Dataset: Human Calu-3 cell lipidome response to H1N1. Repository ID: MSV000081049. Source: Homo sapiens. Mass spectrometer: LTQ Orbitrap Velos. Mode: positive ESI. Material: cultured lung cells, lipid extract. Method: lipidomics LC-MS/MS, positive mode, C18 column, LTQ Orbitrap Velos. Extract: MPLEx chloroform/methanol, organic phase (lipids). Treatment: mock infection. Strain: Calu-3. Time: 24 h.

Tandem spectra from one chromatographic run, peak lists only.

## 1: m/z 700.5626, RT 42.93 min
strong (>30%): 184.0708
medium (5-30%): 185.0750 264.2649 311.2901
weak (<5%): 104.1059 556.3737

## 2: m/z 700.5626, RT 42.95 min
strong (>30%): 184.0144 682.5897
medium (5-30%): 311.2151 520.6072 538.5647 615.5021 641.3970 683.5083
weak (<5%): 215.1693 222.1789 297.1841 369.1670 390.0833 392.1118 502.7405 603.1471 613.3025 614.6393 640.6649 658.8536 665.6076

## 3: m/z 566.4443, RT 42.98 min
strong (>30%): 104.1058 566.4470
medium (5-30%): 184.0708
weak (<5%): 124.9984

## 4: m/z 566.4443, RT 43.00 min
strong (>30%): 548.3543 549.4205
medium (5-30%): 184.0055 320.1169 335.2829 371.0904 372.0274 463.5325 468.4746 478.7666 481.2379 489.4722 495.3835 503.2668 505.4184 506.3230 507.4372 508.3075 509.2085 510.3421 520.4460
weak (<5%): 281.3540 336.2751 366.2043 373.1243 380.2637 449.3640 465.3633 477.0956 483.4778 490.2843 491.5244 492.4766 522.3684 524.4922 557.8787

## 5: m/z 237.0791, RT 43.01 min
strong (>30%): 116.9667 195.0336
medium (5-30%): 134.9769 237.0802

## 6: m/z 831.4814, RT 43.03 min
strong (>30%): 282.9932 549.4841 571.5175
medium (5-30%): 589.6038
weak (<5%): 772.4797 813.5540

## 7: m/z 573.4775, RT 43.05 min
strong (>30%): 573.4802
medium (5-30%): 93.0688 95.0844 107.0841 109.0999 121.0997 123.1154 135.1149 237.2167 285.2400 313.2688
weak (<5%): 97.0998 99.9945 105.0677 111.1158 119.0839 133.0847 133.0991 137.1307 149.1297 151.1437 159.1127 163.1463 175.1449 177.1619 210.2275 217.1974 239.2313 256.1002 263.2326 349.4322 372.9497 377.0165 381.1836 517.2656 530.3571

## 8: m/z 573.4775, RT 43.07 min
strong (>30%): 285.1313 313.1665
medium (5-30%): 135.1583 163.1207 175.0826 217.1317 219.2444 237.2417 239.2101 243.2114 263.2435 271.3127 311.3081 319.2695 339.3131 341.2876 426.2569 499.4156 512.4565 513.3849 514.3551 515.2134 516.1633 517.6548 529.4206 530.5443 531.3492 555.3218 556.4155
weak (<5%): 207.0887 215.0268 273.3018 379.2875 383.2560 463.2233 538.4594

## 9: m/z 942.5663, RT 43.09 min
strong (>30%): 612.4782 619.3501 679.5105 781.6597 796.3367 809.0641 822.6783 832.4807 855.6277 857.3646 862.7429 863.6072 885.1676 899.6321 903.1284 907.7111 920.2394 923.7379 924.6436 926.0378
medium (5-30%): 397.2771 440.5335 609.1463 629.4504 635.3315 658.2796 700.9785 737.6390 768.7760 799.7356 817.1586 854.4951 900.7427 906.3964 915.5684 916.7478

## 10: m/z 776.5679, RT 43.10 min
strong (>30%): 184.0022
medium (5-30%): 758.6293 759.5243
weak (<5%): 591.5382 614.6083

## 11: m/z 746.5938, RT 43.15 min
strong (>30%): 183.9941
medium (5-30%): 364.1882 383.3631 547.3181 605.5829 687.5020 728.5786
weak (<5%): 703.6024 729.5620

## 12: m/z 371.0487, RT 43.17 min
strong (>30%): 241.1654 259.1400 328.9365 355.0856
medium (5-30%): 128.9416 146.9990 194.9488 295.0168 311.1326 353.1638
weak (<5%): 268.2140 268.9809 352.2929
